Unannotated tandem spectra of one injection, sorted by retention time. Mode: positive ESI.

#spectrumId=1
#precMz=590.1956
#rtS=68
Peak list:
[349.1073,95]
[348.1049,999]
[248.0600,46]
[225.1223,45]
[198.0750,61]
[194.0528,63]
[173.0736,67]
[172.0719,984]
[128.0497,192]
[126.0780,87]
[123.0159,52]
[101.0233,46]
[97.0177,50]
[85.0310,96]
$$$$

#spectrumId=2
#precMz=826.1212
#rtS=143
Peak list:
[623.0300,283]
[622.0269,999]
[621.9453,78]
[366.1353,144]
[292.0994,72]
[275.0970,70]
[274.0950,78]
[205.0981,184]
[204.0876,342]
[188.0696,603]
[186.0730,71]
[168.0692,116]
[146.0610,87]
[138.0524,193]
$$$$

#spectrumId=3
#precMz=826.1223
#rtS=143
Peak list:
[624.0388,57]
[623.0422,71]
[622.0263,999]
[366.1486,37]
[274.0953,132]
[205.0975,231]
[204.0871,202]
[189.0731,113]
[188.0682,542]
[186.0725,37]
[168.0553,48]
[138.0553,57]
[126.0563,43]
[124.0483,37]
$$$$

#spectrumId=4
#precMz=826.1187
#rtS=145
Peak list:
[623.0312,144]
[622.0312,999]
[621.9305,54]
[366.1504,66]
[274.0945,68]
[205.0967,151]
[204.0827,119]
[189.0719,42]
[188.0697,559]
[188.0401,54]
[168.0651,86]
[146.0573,61]
[144.0630,40]
[138.0527,47]
$$$$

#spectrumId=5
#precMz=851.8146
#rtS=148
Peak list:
[657.2399,122]
[367.1395,155]
[366.1389,855]
[292.1031,606]
[275.0945,70]
[274.0913,999]
[256.0768,71]
[229.1549,111]
[215.0525,96]
[205.0835,76]
[204.0874,574]
[186.0726,84]
[168.0647,111]
[138.0574,104]
$$$$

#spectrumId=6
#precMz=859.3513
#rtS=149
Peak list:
[705.3455,141]
[704.3460,380]
[528.1924,108]
[501.2709,75]
[366.1398,440]
[325.1142,77]
[274.0899,152]
[205.0922,83]
[204.0856,999]
[173.0918,178]
[168.0660,147]
[163.0601,532]
[145.0506,134]
[138.0550,109]
$$$$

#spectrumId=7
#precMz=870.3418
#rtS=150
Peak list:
[705.3551,93]
[704.3458,228]
[509.1464,138]
[366.1397,267]
[325.1110,115]
[275.0961,96]
[204.0870,999]
[173.0898,348]
[164.0665,98]
[163.0603,701]
[145.0471,139]
[138.0558,96]
[127.0396,99]
[85.0267,108]
$$$$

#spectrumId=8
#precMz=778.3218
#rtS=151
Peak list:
[705.3503,151]
[704.3472,434]
[532.2625,102]
[501.2720,119]
[431.2104,123]
[366.1393,347]
[274.1399,90]
[205.0889,225]
[204.0858,999]
[186.0723,146]
[173.0916,330]
[168.0662,212]
[164.0622,78]
[163.0577,417]
$$$$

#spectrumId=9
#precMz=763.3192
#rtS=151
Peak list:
[705.3468,93]
[704.3501,535]
[532.2610,163]
[501.2664,124]
[366.1377,291]
[274.1437,147]
[205.0907,159]
[204.0857,999]
[173.0909,385]
[168.0635,235]
[163.0593,592]
[145.0475,150]
[138.0553,149]
[126.0543,165]
$$$$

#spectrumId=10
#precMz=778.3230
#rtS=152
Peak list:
[705.3543,137]
[704.3489,328]
[532.2681,85]
[528.1869,91]
[501.2630,65]
[366.1375,289]
[274.1381,82]
[205.0876,132]
[204.0858,999]
[186.0750,101]
[173.0916,217]
[168.0662,81]
[163.0592,326]
[145.0509,112]
$$$$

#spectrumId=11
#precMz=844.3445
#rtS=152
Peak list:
[705.3480,154]
[704.3470,253]
[532.2523,96]
[368.1305,172]
[366.1360,216]
[324.1422,199]
[295.1017,147]
[205.0842,95]
[204.0878,999]
[186.0750,132]
[173.0902,155]
[163.0606,343]
[145.0474,105]
[138.0552,103]
$$$$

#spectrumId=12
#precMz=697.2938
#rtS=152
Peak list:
[501.2659,96]
[370.1261,109]
[369.1255,251]
[368.1231,999]
[325.1400,242]
[324.1369,955]
[307.1039,183]
[209.0953,145]
[208.0626,129]
[204.0864,426]
[191.0874,98]
[175.0875,111]
[168.0653,106]
[127.0380,106]
$$$$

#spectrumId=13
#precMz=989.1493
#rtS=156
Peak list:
[658.2596,59]
[370.1199,97]
[369.1271,144]
[368.1264,346]
[325.1426,202]
[325.1096,96]
[324.1367,999]
[308.1148,70]
[307.1119,271]
[209.0945,70]
[204.0879,175]
[191.0801,97]
[186.0804,96]
[126.0512,56]
$$$$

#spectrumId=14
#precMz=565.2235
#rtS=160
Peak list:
[385.1641,90]
[367.1400,37]
[349.1414,101]
[305.1487,53]
[265.1170,41]
[242.1148,34]
[223.1052,77]
[198.1304,51]
[197.1287,195]
[195.1125,90]
[151.1201,35]
[135.1012,57]
[134.0957,999]
[127.0380,60]
$$$$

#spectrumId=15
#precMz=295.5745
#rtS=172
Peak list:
[201.0617,97]
[189.0753,69]
[160.0427,351]
[151.0818,129]
[150.0755,999]
[147.1097,71]
[147.0441,99]
[146.0583,79]
[120.0820,124]
[120.0107,107]
[118.0656,165]
[114.0379,127]
[106.0655,340]
[87.0269,75]
$$$$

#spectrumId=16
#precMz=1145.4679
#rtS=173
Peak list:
[983.3998,79]
[822.3595,80]
[821.3395,107]
[660.3006,92]
[659.3101,150]
[499.2766,107]
[498.2647,203]
[497.2623,999]
[353.1143,74]
[324.1326,121]
[292.0925,78]
[265.0965,85]
[233.1485,149]
[204.0893,164]
$$$$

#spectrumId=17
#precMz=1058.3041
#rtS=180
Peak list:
[1038.7417,59]
[724.7335,85]
[367.1667,59]
[336.1428,59]
[306.1557,81]
[204.0928,76]
[168.0706,79]
[162.1141,79]
[145.1048,85]
[144.1020,999]
[138.0251,61]
[118.0891,103]
[100.0749,187]
[97.0098,59]
$$$$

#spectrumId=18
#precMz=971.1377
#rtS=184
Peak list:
[623.0324,155]
[622.0283,999]
[352.1136,55]
[351.1193,150]
[350.1163,811]
[333.0905,51]
[305.0971,35]
[192.0465,115]
[191.0811,54]
[174.0557,183]
[160.0421,132]
[106.0636,213]
$$$$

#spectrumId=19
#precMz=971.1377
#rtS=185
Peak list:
[623.0315,143]
[622.0291,999]
[471.1366,68]
[352.1104,44]
[351.1185,111]
[350.1163,672]
[333.0901,43]
[312.0966,38]
[192.0472,199]
[174.0539,183]
[161.0459,44]
[160.0411,173]
[107.0672,40]
[106.0646,312]
$$$$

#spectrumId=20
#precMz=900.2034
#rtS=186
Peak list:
[472.1405,253]
[471.1378,799]
[471.0543,50]
[350.1149,224]
[333.0865,63]
[322.0860,71]
[313.1055,64]
[312.1006,999]
[215.1333,52]
[213.1193,58]
[192.0882,59]
[191.0818,73]
[160.0466,191]
[106.0660,67]
$$$$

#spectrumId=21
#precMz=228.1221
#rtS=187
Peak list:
[184.0929,92]
[183.0892,999]
[182.0813,134]
[168.0683,232]
[166.0674,40]
[165.0184,42]
[162.1111,40]
[156.0792,45]
[142.0634,137]
[119.0632,50]
[116.0548,43]
[115.0523,107]
[106.0680,79]
[86.0587,43]
$$$$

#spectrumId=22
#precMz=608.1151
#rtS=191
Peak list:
[369.1244,588]
[334.0882,339]
[333.0872,631]
[295.0740,202]
[294.0863,271]
[259.0721,225]
[250.0702,172]
[201.0675,326]
[192.0860,137]
[191.0806,999]
[179.0477,509]
[177.0567,228]
[160.0437,558]
[106.0649,493]
$$$$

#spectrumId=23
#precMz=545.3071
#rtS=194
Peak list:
[311.1763,65]
[310.1752,699]
[298.0744,48]
[267.1245,50]
[214.1265,233]
[213.1241,999]
[196.1123,64]
[195.1136,205]
[177.0521,58]
[173.1252,65]
[159.0887,56]
[126.0578,69]
[123.0543,233]
[116.0696,103]
$$$$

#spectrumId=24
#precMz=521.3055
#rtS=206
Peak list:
[519.2663,203]
[473.2876,155]
[429.2549,137]
[385.7256,120]
[360.1984,174]
[285.1687,114]
[272.1611,263]
[197.1283,270]
[186.1317,128]
[185.1277,999]
[185.0901,245]
[169.1337,411]
[157.1345,395]
[157.0994,170]
$$$$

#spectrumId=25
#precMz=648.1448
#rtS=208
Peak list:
[453.1186,171]
[409.1548,390]
[333.0815,129]
[304.0750,144]
[295.0935,130]
[294.0883,766]
[249.0687,101]
[220.0837,100]
[219.0793,463]
[191.0791,999]
[160.0414,327]
[146.0603,89]
[116.0701,407]
[106.0634,227]
$$$$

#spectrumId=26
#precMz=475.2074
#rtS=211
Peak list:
[311.0937,104]
[268.0798,204]
[250.0686,101]
[246.1095,230]
[216.0784,89]
[208.0623,93]
[195.1152,98]
[190.0508,138]
[171.0766,126]
[163.0578,128]
[162.0533,999]
[124.0405,185]
[120.0786,201]
[106.0273,274]
$$$$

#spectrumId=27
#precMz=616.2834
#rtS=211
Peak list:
[532.2379,90]
[265.1459,107]
[245.1347,77]
[234.1295,95]
[220.0951,110]
[213.1234,105]
[180.0969,96]
[178.0604,121]
[177.0535,999]
[174.0566,76]
[162.0590,123]
[153.1066,70]
[147.0415,137]
[145.0264,306]
$$$$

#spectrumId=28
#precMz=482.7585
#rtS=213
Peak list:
[426.2211,63]
[425.2146,187]
[425.1730,58]
[286.1289,45]
[216.1397,88]
[215.1383,590]
[213.0845,89]
[209.0826,46]
[188.1480,47]
[187.1438,999]
[181.0872,58]
[177.0536,104]
[175.1179,161]
[156.0758,65]
$$$$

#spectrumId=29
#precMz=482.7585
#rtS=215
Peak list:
[425.2167,181]
[322.2121,111]
[309.1927,97]
[308.1996,155]
[300.1086,92]
[226.1149,120]
[220.0951,264]
[216.1387,113]
[215.1394,460]
[213.1209,123]
[188.1479,143]
[187.1438,999]
[177.0537,553]
[120.0813,79]
$$$$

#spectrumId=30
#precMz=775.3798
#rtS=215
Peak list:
[519.2720,84]
[456.2426,83]
[352.1289,98]
[351.1233,156]
[350.1172,902]
[341.1815,98]
[327.2014,106]
[324.1657,82]
[214.1151,319]
[213.1225,100]
[191.0817,225]
[186.1241,216]
[162.0404,81]
[160.0411,999]
$$$$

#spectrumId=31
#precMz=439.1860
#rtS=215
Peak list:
[323.0869,350]
[294.2160,144]
[291.0644,150]
[265.0841,170]
[207.1188,186]
[206.1167,914]
[201.0580,421]
[184.0740,360]
[177.0555,161]
[149.0582,154]
[148.0486,294]
[147.0440,999]
[119.0461,178]
[104.1068,350]
$$$$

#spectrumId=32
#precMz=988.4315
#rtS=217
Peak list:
[640.3201,373]
[639.3218,999]
[622.3154,244]
[621.3113,840]
[586.2921,139]
[585.2906,405]
[555.2781,227]
[506.2521,135]
[377.1934,117]
[359.1769,164]
[350.1172,157]
[323.1603,186]
[263.1366,582]
[160.0414,147]
$$$$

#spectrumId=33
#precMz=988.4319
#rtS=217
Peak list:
[640.3308,339]
[639.3237,999]
[622.3179,206]
[621.3102,713]
[586.2907,165]
[585.2936,546]
[555.2806,231]
[524.2570,117]
[470.2258,136]
[377.1911,122]
[359.1763,114]
[350.1141,162]
[323.1563,153]
[263.1382,375]
$$$$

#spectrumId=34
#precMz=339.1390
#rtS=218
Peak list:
[320.1944,50]
[282.0315,53]
[249.0928,47]
[244.0950,54]
[228.1007,76]
[208.0580,88]
[178.0574,102]
[177.0528,999]
[160.0448,64]
[146.0346,49]
[145.0273,280]
[117.0347,47]
[116.0699,96]
[96.0478,70]
$$$$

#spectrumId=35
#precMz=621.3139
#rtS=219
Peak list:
[558.0191,199]
[541.0125,149]
[540.0059,999]
[477.9900,368]
[475.9891,140]
[455.9811,169]
[413.9715,163]
[393.9745,189]
[331.9529,150]
[313.1786,195]
[295.1635,135]
[265.1521,120]
[263.1355,214]
[116.0696,206]
$$$$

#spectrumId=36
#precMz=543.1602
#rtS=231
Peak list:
[249.1229,60]
[248.1237,70]
[239.1753,61]
[202.0959,62]
[193.0674,59]
[192.0667,216]
[190.0484,67]
[177.0516,69]
[174.0540,166]
[162.0559,124]
[147.0638,107]
[146.0596,999]
[120.0814,79]
[116.0685,62]
$$$$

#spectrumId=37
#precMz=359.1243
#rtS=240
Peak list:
[333.0995,106]
[324.1255,147]
[323.1255,82]
[291.1022,95]
[279.1148,85]
[278.1220,86]
[231.0784,105]
[189.0850,87]
[182.0898,115]
[174.0586,114]
[160.0437,324]
[137.0593,999]
[114.0339,120]
[106.0633,125]
$$$$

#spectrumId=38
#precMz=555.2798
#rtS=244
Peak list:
[511.2613,91]
[266.1879,45]
[266.1572,52]
[265.1495,255]
[221.1263,59]
[213.1234,81]
[208.0578,40]
[193.0903,42]
[188.1277,48]
[177.0536,59]
[152.0870,39]
[137.0426,111]
[136.0388,999]
[125.0965,48]
$$$$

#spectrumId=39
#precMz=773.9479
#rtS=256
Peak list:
[516.2946,138]
[499.2952,107]
[498.2887,253]
[484.2609,59]
[482.2845,92]
[481.2811,428]
[480.2797,999]
[463.2715,81]
[462.2701,130]
[450.2656,81]
[375.1983,71]
[336.1002,82]
[237.0814,60]
[208.0695,80]
$$$$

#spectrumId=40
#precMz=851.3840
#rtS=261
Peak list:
[463.1772,111]
[442.2023,109]
[441.1941,471]
[412.1922,138]
[411.1911,423]
[291.1364,72]
[274.1049,71]
[266.1586,171]
[265.1546,476]
[236.1478,75]
[235.1405,78]
[225.1722,69]
[208.0654,101]
[177.0525,999]
$$$$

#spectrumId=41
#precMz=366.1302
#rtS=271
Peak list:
[362.2143,88]
[333.0928,131]
[289.1007,114]
[287.0754,94]
[267.1768,163]
[263.1470,95]
[259.0692,203]
[201.0615,207]
[173.0638,174]
[161.0603,178]
[160.0412,999]
[135.1180,101]
[114.0371,326]
[106.0643,248]
$$$$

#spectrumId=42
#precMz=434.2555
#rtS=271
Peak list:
[293.1981,50]
[258.0802,106]
[257.0805,999]
[210.0995,48]
[193.1187,92]
[175.1108,57]
[154.0201,67]
[153.0176,375]
[149.0875,54]
[147.1156,65]
[132.0485,60]
[131.0486,299]
[120.0761,73]
[109.0990,46]
$$$$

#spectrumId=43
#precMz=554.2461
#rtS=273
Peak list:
[554.2465,999]
[537.2426,84]
[536.2391,96]
[484.2371,87]
[323.0956,61]
[296.1916,62]
[295.1786,199]
[265.1503,81]
[249.0874,76]
[237.1490,68]
[214.1328,72]
[127.0428,61]
[116.0688,68]
[94.0662,60]
$$$$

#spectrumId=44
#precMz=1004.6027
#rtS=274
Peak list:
[516.2898,149]
[499.2925,147]
[498.2858,235]
[490.3074,365]
[489.3044,999]
[480.2746,199]
[463.2692,382]
[462.2617,549]
[375.2477,248]
[374.2401,904]
[352.0960,134]
[261.1582,205]
[229.1522,258]
[207.0639,203]
$$$$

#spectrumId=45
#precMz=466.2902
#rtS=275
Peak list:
[466.2914,889]
[420.2820,204]
[289.0872,136]
[288.0936,570]
[287.1543,97]
[287.0899,999]
[239.1755,109]
[215.1796,124]
[167.0326,400]
[159.1198,107]
[157.1322,137]
[135.1180,169]
[131.0854,146]
[110.0686,211]
$$$$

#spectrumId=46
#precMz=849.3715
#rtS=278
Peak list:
[720.3724,178]
[615.2349,163]
[585.2229,420]
[440.1945,206]
[439.1842,999]
[413.2755,768]
[411.1921,374]
[326.2262,152]
[324.0983,131]
[323.0903,371]
[308.2242,182]
[282.1790,154]
[177.0537,683]
[147.0423,242]
$$$$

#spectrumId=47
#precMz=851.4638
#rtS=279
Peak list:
[851.4720,318]
[720.3817,113]
[692.3793,110]
[439.1860,210]
[414.2834,160]
[413.2757,999]
[411.2054,196]
[326.2318,121]
[323.0915,146]
[292.1250,108]
[282.1784,182]
[245.1845,114]
[177.0546,182]
[169.0987,159]
$$$$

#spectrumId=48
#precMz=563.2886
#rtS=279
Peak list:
[319.1296,163]
[311.1759,154]
[273.1613,237]
[263.1363,361]
[254.1566,197]
[253.1487,381]
[229.1341,165]
[225.1606,999]
[209.1252,414]
[181.1326,272]
[177.0549,470]
[120.0790,236]
[116.0714,280]
[86.0960,115]
$$$$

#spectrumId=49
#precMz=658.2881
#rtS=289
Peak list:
[435.2497,90]
[357.2478,158]
[344.1883,123]
[332.1843,192]
[219.1711,93]
[217.0860,118]
[207.0519,98]
[205.1218,155]
[191.1044,370]
[178.0949,109]
[177.0895,100]
[175.1139,89]
[151.0762,999]
[126.0225,152]
$$$$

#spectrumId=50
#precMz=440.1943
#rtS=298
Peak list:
[353.3038,38]
[351.0815,43]
[326.1097,42]
[325.1089,225]
[307.2357,37]
[307.0960,50]
[307.0747,40]
[201.0575,62]
[179.0560,64]
[178.0580,141]
[177.1269,47]
[177.0532,999]
[163.0416,40]
[145.0275,347]
$$$$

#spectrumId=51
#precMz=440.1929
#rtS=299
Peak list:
[351.0905,71]
[325.1039,86]
[308.0703,33]
[307.0941,48]
[178.0562,178]
[177.0539,999]
[145.0292,195]
$$$$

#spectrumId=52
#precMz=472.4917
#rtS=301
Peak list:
[381.1495,79]
[363.1468,71]
[334.0893,82]
[333.0875,103]
[307.1093,106]
[217.0684,90]
[201.0591,138]
[191.0904,111]
[175.0849,87]
[174.0568,153]
[165.0889,68]
[160.0414,999]
[114.0368,244]
[106.0638,272]
$$$$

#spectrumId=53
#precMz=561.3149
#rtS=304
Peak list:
[558.3171,203]
[459.3369,153]
[438.3214,999]
[437.3421,233]
[402.2245,193]
[379.2333,145]
[331.1641,204]
[277.2190,302]
[215.1390,309]
[211.1420,318]
[188.1441,150]
[187.1424,848]
[183.1476,192]
[177.0506,156]
$$$$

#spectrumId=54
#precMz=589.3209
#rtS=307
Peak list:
[416.3398,106]
[339.2433,81]
[333.2024,86]
[267.1732,156]
[255.1594,82]
[229.1513,271]
[227.1744,85]
[221.0987,320]
[220.0948,999]
[218.1521,314]
[207.0639,81]
[201.1653,84]
[141.0200,81]
[116.0744,130]
$$$$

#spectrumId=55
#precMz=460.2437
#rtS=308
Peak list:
[263.1352,77]
[249.1726,66]
[212.1522,71]
[201.0638,72]
[191.0841,73]
[160.0417,251]
[130.0625,74]
[128.0500,83]
[121.0905,82]
[120.0801,999]
[119.0872,68]
[116.0721,384]
[114.0353,163]
[106.0623,188]
$$$$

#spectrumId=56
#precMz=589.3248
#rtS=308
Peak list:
[416.3371,120]
[416.3126,85]
[325.1064,121]
[317.1904,89]
[289.1948,88]
[267.1685,112]
[265.0882,93]
[263.1334,142]
[220.0956,999]
[201.0878,101]
[191.1148,85]
[177.0515,113]
[151.0773,114]
[149.1318,84]
$$$$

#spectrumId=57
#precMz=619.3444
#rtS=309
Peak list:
[558.0224,239]
[540.0056,999]
[477.9902,234]
[475.9929,162]
[455.9905,231]
[415.9711,134]
[413.9663,138]
[393.9708,159]
[353.9561,99]
[331.9527,112]
[246.1065,95]
[191.1043,128]
[165.0915,127]
[151.0697,140]
$$$$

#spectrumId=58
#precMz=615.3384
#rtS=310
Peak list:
[437.1747,179]
[420.1464,137]
[387.1932,102]
[369.1847,144]
[359.2063,105]
[341.1777,97]
[246.1099,395]
[244.1176,52]
[205.1155,74]
[187.0997,50]
[181.0569,51]
[178.0554,77]
[177.0535,999]
[145.0261,260]
$$$$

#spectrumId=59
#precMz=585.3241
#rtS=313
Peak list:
[371.2039,43]
[357.1837,138]
[331.1997,44]
[330.1882,175]
[329.1847,606]
[328.2003,57]
[293.2100,45]
[267.1566,46]
[255.2141,52]
[249.1626,72]
[229.1498,89]
[217.1031,142]
[216.1021,999]
[116.0666,83]
$$$$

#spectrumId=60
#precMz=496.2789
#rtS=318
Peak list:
[400.2306,268]
[399.2232,999]
[354.2159,179]
[353.2195,763]
[317.2074,404]
[286.1402,414]
[240.1326,191]
[185.1278,174]
[154.0822,181]
[149.0895,139]
[149.0633,159]
[138.0507,223]
[107.0865,179]
[95.0833,148]
$$$$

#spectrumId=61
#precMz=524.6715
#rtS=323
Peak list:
[506.3277,101]
[381.1618,114]
[367.3008,96]
[334.0973,81]
[333.0892,351]
[259.0761,69]
[208.1058,90]
[201.0639,55]
[191.0811,98]
[162.0460,68]
[161.0433,83]
[160.0413,999]
[114.0375,104]
[106.0650,203]
$$$$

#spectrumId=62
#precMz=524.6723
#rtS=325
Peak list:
[381.1553,51]
[334.0932,73]
[333.0914,370]
[259.0735,124]
[217.0631,66]
[208.1091,94]
[201.0658,58]
[191.0824,61]
[173.0700,41]
[162.0377,48]
[161.0429,57]
[160.0418,999]
[114.0370,163]
[106.0649,253]
$$$$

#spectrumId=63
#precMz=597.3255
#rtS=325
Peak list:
[436.2646,49]
[351.1616,161]
[324.1792,82]
[323.1732,309]
[256.0945,195]
[239.0900,91]
[238.0855,999]
[238.0259,54]
[232.1640,99]
[229.1549,71]
[228.0986,181]
[211.0977,88]
[210.0906,713]
[95.0871,49]
$$$$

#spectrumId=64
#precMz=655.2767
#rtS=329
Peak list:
[655.2736,999]
[595.2075,60]
[409.3466,66]
[404.1932,60]
[363.2328,68]
[287.1889,66]
[241.1854,72]
[177.0521,97]
[166.0916,69]
[165.0871,126]
[160.0432,62]
[130.1152,58]
[129.0679,77]
[107.0728,67]
$$$$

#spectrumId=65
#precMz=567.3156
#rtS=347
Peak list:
[340.1756,49]
[339.1714,125]
[312.1783,41]
[311.1795,31]
[229.1516,65]
[227.0893,182]
[226.0865,999]
[199.0993,81]
[198.0915,745]
[191.1117,33]
[151.0761,141]
[136.0761,39]
[120.0806,39]
[116.0709,62]
$$$$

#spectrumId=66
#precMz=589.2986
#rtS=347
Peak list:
[589.2980,999]
[493.2435,119]
[492.2441,246]
[446.2415,244]
[399.3294,94]
[380.1630,92]
[379.1618,245]
[378.1891,104]
[333.1545,96]
[311.0405,78]
[197.1319,103]
[165.0873,130]
[141.0189,95]
[120.0819,83]
$$$$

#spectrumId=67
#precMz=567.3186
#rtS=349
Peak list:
[565.3411,73]
[406.2300,66]
[339.1557,123]
[321.1580,113]
[229.1549,84]
[227.0879,112]
[226.0854,999]
[199.1029,125]
[198.0882,578]
[177.1105,65]
[170.1001,66]
[161.0972,79]
[145.0972,75]
[116.0682,90]
$$$$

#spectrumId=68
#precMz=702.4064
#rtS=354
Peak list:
[587.3423,59]
[474.2587,107]
[446.2584,37]
[402.2401,31]
[361.1759,34]
[334.1820,250]
[333.1801,999]
[287.1726,118]
[229.1566,59]
$$$$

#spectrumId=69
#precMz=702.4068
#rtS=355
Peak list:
[644.0041,33]
[475.2577,60]
[474.2567,102]
[456.2462,40]
[446.2647,60]
[402.2340,50]
[361.1704,32]
[334.1834,198]
[333.1807,999]
[288.1739,38]
[287.1773,125]
[229.1511,50]
[145.0333,43]
[116.0724,55]
$$$$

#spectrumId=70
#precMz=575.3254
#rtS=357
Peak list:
[400.2506,50]
[399.2471,57]
[320.1807,42]
[319.1853,193]
[300.1742,53]
[299.1767,204]
[272.1873,166]
[271.1805,999]
[229.1558,63]
[206.1006,108]
[172.1152,86]
[158.1003,105]
[124.1089,55]
[116.0686,76]
$$$$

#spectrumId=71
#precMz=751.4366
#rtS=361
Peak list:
[751.4429,104]
[573.3557,64]
[439.2002,118]
[438.1984,254]
[437.1907,999]
[261.2128,55]
[247.1353,70]
[177.0491,59]
[175.1102,68]
[147.0804,68]
[147.0426,78]
[137.0991,62]
[116.0732,59]
[105.0669,61]
$$$$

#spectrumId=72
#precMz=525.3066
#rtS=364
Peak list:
[328.1640,33]
[298.1542,47]
[297.1543,58]
[270.1755,44]
[269.1643,237]
[199.1793,59]
[185.0752,118]
[184.0753,999]
[160.0381,34]
[105.0614,40]
$$$$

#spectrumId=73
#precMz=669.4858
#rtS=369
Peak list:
[669.4904,999]
[667.4570,42]
[667.2350,43]
[623.0299,56]
[622.0446,48]
[481.1136,45]
[333.2151,45]
[310.2797,49]
[239.1146,43]
[203.1005,43]
[187.1110,42]
[165.0879,51]
[135.0792,44]
[105.0747,45]
$$$$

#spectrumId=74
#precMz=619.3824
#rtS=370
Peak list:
[558.0211,356]
[540.0088,999]
[477.9876,506]
[475.9922,163]
[455.9864,259]
[443.3413,120]
[415.9834,174]
[393.9699,269]
[353.9504,124]
[351.9558,129]
[331.9461,139]
[289.9386,133]
[191.1048,152]
[165.0874,127]
$$$$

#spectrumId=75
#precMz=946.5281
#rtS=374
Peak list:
[831.4658,409]
[716.4037,559]
[578.3078,279]
[577.3010,841]
[569.3334,563]
[541.3389,399]
[525.3065,544]
[463.2419,325]
[462.2387,999]
[428.2532,383]
[412.2231,578]
[315.1694,565]
[263.1382,959]
[229.1536,516]
$$$$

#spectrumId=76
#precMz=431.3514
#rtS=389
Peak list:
[284.1808,47]
[262.2493,46]
[246.1433,61]
[219.1763,59]
[191.0996,55]
[163.1451,54]
[159.1112,101]
[152.0779,200]
[151.0736,999]
[138.1037,49]
[135.1172,51]
[124.0830,61]
[123.0796,214]
[121.1002,55]
$$$$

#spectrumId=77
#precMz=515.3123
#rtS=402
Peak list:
[460.2503,48]
[459.2489,999]
[459.0749,36]
[313.2689,137]
[263.2396,31]
[174.1295,31]
[146.9798,117]
[146.9368,32]
[141.0216,32]
[104.1082,530]
[86.0986,46]
$$$$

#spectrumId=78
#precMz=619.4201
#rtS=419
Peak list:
[558.0129,210]
[541.0084,104]
[540.0086,999]
[477.9991,217]
[475.9876,161]
[455.9855,102]
[415.9670,141]
[413.9781,81]
[393.9702,182]
[371.9782,74]
[333.9628,76]
[229.1306,100]
[151.0744,75]
[135.1157,68]
$$$$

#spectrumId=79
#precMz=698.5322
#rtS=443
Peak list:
[696.5177,65]
[376.2544,66]
[375.2539,184]
[348.2767,45]
[347.2710,250]
[347.2162,95]
[347.1831,50]
[346.2685,999]
[345.8462,44]
[316.1940,44]
[306.2821,71]
[268.1429,50]
[217.1432,44]
[109.1003,56]
$$$$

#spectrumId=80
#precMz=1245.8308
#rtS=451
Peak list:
[605.4053,103]
[587.3947,78]
[579.3310,57]
[525.3875,85]
[430.3755,238]
[429.3679,999]
[341.1161,104]
[204.0889,57]
[167.0935,68]
[166.0933,55]
[165.0890,525]
$$$$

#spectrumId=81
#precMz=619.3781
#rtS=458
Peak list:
[558.0105,444]
[541.0150,142]
[540.0072,999]
[478.0026,288]
[475.9899,190]
[455.9923,199]
[413.9817,196]
[393.9681,408]
[331.9510,208]
[269.9371,219]
[199.0168,161]
[165.0867,166]
[149.1296,135]
[123.9968,157]
$$$$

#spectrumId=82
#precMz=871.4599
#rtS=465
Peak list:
[517.3455,49]
[516.2998,35]
[516.1830,41]
[468.2816,38]
[403.2718,37]
[402.2696,52]
[378.2707,124]
[377.2646,999]
[244.1602,42]
[180.9225,44]
[173.1325,44]
[173.1159,35]
[162.9073,147]
[159.0923,40]
$$$$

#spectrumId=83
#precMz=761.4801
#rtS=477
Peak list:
[761.4839,999]
[664.4124,88]
[403.2650,56]
[185.0835,61]
[184.0707,594]
[173.1293,54]
[125.0031,54]
$$$$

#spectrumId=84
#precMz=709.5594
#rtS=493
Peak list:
[427.1905,66]
[380.2836,163]
[379.2839,599]
[379.1550,68]
[354.2653,211]
[353.2655,999]
[319.2608,59]
[279.1950,58]
[136.0670,65]
$$$$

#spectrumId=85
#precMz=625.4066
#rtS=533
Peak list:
[623.0314,318]
[622.0258,999]
[558.0140,87]
[541.0070,89]
[540.0000,130]
[477.9875,73]
[476.0049,50]
[475.9550,50]
[455.9841,59]
[378.9015,34]
[351.9574,37]
[331.9565,84]
[289.7736,43]
[269.9303,34]
$$$$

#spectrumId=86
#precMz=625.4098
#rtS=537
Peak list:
[623.0334,402]
[622.0261,999]
[621.9602,64]
[558.0209,136]
[540.0186,166]
[539.9841,51]
[477.9995,59]
[455.9702,55]
[450.3767,43]
[393.9773,113]
[311.0149,44]
[253.1959,50]
[153.0900,48]
[148.1146,46]
$$$$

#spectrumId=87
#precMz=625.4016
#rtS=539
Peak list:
[623.0305,583]
[622.0286,999]
[558.0129,62]
[541.0243,78]
[540.0078,244]
[477.9872,120]
[475.9940,107]
[457.9827,50]
[415.9811,73]
[413.3769,54]
[289.9417,67]
[287.9447,86]
[161.1275,70]
[95.0831,49]
$$$$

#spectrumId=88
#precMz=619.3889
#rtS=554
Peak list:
[558.0237,456]
[539.9995,999]
[477.9803,172]
[475.9943,463]
[455.9865,206]
[413.9853,129]
[289.9379,127]
[249.9646,181]
[248.9778,165]
[185.9493,186]
[182.1220,166]
[181.1201,369]
[163.1106,183]
[125.0564,174]
$$$$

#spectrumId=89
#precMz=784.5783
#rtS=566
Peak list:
[581.4235,45]
[451.0367,59]
[321.2216,44]
[191.1248,48]
[190.9090,43]
[184.0713,999]
[177.0535,212]
[175.1302,112]
[133.0854,75]
[131.0866,49]
$$$$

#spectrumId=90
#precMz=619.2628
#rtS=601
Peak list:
[558.0183,183]
[541.0046,320]
[540.0029,999]
[477.9910,598]
[475.9878,143]
[457.9782,118]
[455.9846,156]
[394.0110,124]
[393.9702,269]
[354.9446,100]
[331.9505,175]
[330.9769,162]
[188.9516,129]
[162.8988,105]
$$$$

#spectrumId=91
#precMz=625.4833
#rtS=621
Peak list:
[623.0347,291]
[622.0278,999]
[559.0092,54]
[541.0078,78]
[540.0048,175]
[477.9809,72]
[475.9879,86]
[415.9570,82]
[393.9742,56]
[352.9622,63]
[333.9596,56]
[332.0132,66]
[311.9387,63]
[210.9195,58]
$$$$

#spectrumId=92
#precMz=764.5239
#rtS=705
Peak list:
[762.4827,57]
[619.4010,58]
[448.2636,54]
[407.2288,57]
[379.2334,68]
[351.2223,75]
[332.2043,73]
[331.2466,62]
[233.1792,81]
[197.1175,103]
[175.1332,92]
[157.1211,129]
[101.1111,53]
[101.0705,999]
$$$$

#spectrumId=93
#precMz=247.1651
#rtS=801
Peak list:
[149.0851,54]
[148.0872,245]
[144.0838,64]
[125.0919,136]
[124.0879,999]
[124.0397,48]
[107.0609,81]
[83.0592,41]
$$$$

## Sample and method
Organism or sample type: Mus musculus
Instrument: maXis
Preparation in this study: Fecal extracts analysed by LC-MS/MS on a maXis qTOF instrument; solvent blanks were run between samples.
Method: maXis qTOF, LC-MS/MS
Material: feces
Treatment: antibiotics (ampicillin, vancomycin, neomycin, metronidazole) and bile acid gavage
Time: week 1
Title: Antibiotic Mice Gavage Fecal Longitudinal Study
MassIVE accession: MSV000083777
